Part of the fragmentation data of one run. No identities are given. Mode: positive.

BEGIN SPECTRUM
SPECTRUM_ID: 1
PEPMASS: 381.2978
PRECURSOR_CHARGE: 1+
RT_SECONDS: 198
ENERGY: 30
peak_mz      norm. int. %
381.2978     100
214.3016     2
END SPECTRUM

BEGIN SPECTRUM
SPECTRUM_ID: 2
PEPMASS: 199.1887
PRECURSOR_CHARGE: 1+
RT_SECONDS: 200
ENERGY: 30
peak_mz      norm. int. %
199.1888     100
74.0966      1
END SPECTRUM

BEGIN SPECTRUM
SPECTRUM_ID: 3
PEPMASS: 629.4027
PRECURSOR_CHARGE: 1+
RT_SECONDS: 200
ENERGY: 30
peak_mz      norm. int. %
629.4026     100
356.0715     7
355.0694     5
91.0574      5
223.0637     4
372.1016     4
286.0102     3
299.0618     3
73.0468      3
285.0102     3
300.0611     3
360.0305     2
371.0989     2
359.0299     2
224.0649     2
225.0438     2
226.0436     1
430.0882     1
167.0555     1
374.0828     1
END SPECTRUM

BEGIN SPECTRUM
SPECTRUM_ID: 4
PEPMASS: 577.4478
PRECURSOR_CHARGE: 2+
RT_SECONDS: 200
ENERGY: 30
peak_mz      norm. int. %
173.1538     100
117.0911     72
115.1119     66
175.1328     31
233.1750     23
231.1960     18
101.0964     15
147.0442     10
115.0756     9
291.2177     8
99.0808      6
289.2383     6
END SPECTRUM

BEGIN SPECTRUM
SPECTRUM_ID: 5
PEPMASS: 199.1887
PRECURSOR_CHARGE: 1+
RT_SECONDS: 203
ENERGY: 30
peak_mz      norm. int. %
199.1889     100
74.0966      1
83.0856      1
END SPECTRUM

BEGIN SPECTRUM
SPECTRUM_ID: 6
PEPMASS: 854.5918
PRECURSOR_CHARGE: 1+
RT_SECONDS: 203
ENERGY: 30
peak_mz      norm. int. %
184.0734     100
836.5802     10
86.0965      9
124.9999     5
END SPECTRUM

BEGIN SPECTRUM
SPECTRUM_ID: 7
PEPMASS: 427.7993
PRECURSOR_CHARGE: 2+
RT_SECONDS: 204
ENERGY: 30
peak_mz      norm. int. %
184.0735     100
335.2581     8
86.0965      8
95.0857      5
317.2478     5
END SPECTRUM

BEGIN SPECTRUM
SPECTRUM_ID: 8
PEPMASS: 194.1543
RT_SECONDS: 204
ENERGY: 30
peak_mz      norm. int. %
194.1541     100
135.0442     4
104.0707     4
129.0728     1
98.0599      1
END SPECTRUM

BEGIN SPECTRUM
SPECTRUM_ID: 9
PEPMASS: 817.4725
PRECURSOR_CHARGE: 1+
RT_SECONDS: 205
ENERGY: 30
peak_mz      norm. int. %
663.3712     100
519.2933     72
703.4025     70
591.3141     67
674.4001     60
184.0735     54
619.3453     32
397.1832     32
719.3951     32
357.1519     21
673.3946     21
634.3660     20
429.1749     18
315.1060     17
605.3299     16
301.0898     16
243.0843     15
425.1765     14
693.5043     14
185.0764     14
185.0423     13
343.1363     12
END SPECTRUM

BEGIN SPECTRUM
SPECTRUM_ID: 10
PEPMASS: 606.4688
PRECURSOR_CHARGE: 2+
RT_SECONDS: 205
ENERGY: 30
peak_mz      norm. int. %
173.1538     100
117.0912     73
115.1119     62
175.1331     27
233.1746     21
231.1959     20
101.0964     14
115.0754     8
99.0804      7
212.6765     7
212.6505     6
291.2164     5
END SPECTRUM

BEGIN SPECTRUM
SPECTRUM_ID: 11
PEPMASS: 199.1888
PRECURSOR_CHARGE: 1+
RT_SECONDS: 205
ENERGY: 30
peak_mz      norm. int. %
199.1889     100
74.0964      1
END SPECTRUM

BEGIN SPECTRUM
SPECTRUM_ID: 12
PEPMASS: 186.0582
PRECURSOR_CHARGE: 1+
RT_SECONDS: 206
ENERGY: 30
peak_mz      norm. int. %
186.0582     100
106.0652     7
168.0476     2
93.0573      1
END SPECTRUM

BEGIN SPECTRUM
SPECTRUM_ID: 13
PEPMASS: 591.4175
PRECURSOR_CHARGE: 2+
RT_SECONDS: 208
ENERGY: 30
peak_mz      norm. int. %
591.4173     100
147.8470     1
END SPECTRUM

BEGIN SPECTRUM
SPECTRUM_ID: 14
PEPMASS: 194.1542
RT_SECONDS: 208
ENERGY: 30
peak_mz      norm. int. %
194.1541     100
104.0707     4
135.0438     4
129.0732     2
98.0606      1
END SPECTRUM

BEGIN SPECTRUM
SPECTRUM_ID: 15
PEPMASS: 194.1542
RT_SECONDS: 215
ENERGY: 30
peak_mz      norm. int. %
194.1541     100
104.0708     5
135.0441     4
129.0733     2
98.0600      1
END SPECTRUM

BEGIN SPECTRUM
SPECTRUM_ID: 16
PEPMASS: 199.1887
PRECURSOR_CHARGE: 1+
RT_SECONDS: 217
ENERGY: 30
peak_mz      norm. int. %
199.1889     100
74.0965      2
100.0760     1
83.0855      1
END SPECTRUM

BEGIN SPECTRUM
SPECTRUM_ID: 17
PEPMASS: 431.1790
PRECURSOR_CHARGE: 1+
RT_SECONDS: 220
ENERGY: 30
peak_mz      norm. int. %
431.1787     100
184.0734     2
416.1558     2
415.1466     1
END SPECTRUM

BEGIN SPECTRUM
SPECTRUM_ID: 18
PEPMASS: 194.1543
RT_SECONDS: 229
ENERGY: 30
peak_mz      norm. int. %
194.1541     100
104.0708     4
135.0442     3
129.0732     2
98.0601      1
END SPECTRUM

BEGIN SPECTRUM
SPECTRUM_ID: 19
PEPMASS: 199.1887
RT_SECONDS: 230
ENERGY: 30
peak_mz      norm. int. %
199.1888     100
74.0964      1
100.0755     1
END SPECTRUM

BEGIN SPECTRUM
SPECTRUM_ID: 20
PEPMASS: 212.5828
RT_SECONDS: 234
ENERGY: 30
peak_mz      norm. int. %
141.0007     100
157.1014     22
200.2320     18
70.0653      17
END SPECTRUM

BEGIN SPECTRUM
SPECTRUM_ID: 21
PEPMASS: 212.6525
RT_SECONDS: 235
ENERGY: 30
peak_mz      norm. int. %
141.0006     100
95.0492      23
173.1485     14
98.9130      13
END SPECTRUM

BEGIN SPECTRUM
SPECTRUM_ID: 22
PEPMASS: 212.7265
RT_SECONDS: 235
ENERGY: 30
peak_mz      norm. int. %
105.2902     100
127.0552     95
97.0479      93
80.7282      88
END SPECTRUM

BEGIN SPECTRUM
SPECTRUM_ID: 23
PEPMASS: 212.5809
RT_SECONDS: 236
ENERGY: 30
peak_mz      norm. int. %
141.0008     100
95.0494      20
144.0514     16
END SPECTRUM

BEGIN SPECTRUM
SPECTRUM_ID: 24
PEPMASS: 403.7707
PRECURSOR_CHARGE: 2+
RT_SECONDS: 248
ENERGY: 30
peak_mz      norm. int. %
333.2608     100
349.2746     35
333.7628     25
405.3002     21
331.2638     20
261.2220     18
93.0699      10
179.1434     9
95.0858      9
81.0699      9
121.1013     7
247.2059     7
79.0544      7
107.0860     6
203.1533     5
109.1011     5
135.1166     5
END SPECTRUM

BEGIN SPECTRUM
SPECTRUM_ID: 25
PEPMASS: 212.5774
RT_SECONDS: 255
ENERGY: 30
peak_mz      norm. int. %
141.0007     100
95.0493      40
211.0074     17
197.1400     16
END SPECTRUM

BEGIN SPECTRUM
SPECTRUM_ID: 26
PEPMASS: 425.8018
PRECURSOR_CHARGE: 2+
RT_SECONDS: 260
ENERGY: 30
peak_mz      norm. int. %
184.0736     100
387.2902     10
86.0965      9
667.5302     9
331.2633     9
425.8018     8
END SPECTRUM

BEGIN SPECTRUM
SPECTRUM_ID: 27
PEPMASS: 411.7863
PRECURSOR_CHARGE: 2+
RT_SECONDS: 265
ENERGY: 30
peak_mz      norm. int. %
184.0736     100
86.0966      10
639.4990     10
359.2580     8
303.2320     8
411.7866     7
81.0700      4
125.0002     4
END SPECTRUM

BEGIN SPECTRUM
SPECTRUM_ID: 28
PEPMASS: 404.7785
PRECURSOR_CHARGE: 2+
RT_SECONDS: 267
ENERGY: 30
peak_mz      norm. int. %
334.2687     100
334.7702     28
349.2744     28
261.2216     15
331.2633     14
81.0700      11
179.1434     10
95.0857      10
203.1543     6
247.2059     6
109.1013     4
END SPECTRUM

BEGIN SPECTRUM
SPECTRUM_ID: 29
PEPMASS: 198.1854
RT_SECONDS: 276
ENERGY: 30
peak_mz      norm. int. %
198.1855     100
83.0855      1
97.1013      1
END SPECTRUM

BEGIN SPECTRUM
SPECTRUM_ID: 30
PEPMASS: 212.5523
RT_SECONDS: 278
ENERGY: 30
peak_mz      norm. int. %
141.0010     100
95.0495      31
144.8579     14
END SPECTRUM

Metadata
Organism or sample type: Arabidopsis thaliana
MS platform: Thermo Q Exactive HF hybrid Orbitrap
Method: lipidomics, CSH C18, positive mode
Material: plant tissue
Title: Arabidopsis Nit1 knockout metabolomics
Accession: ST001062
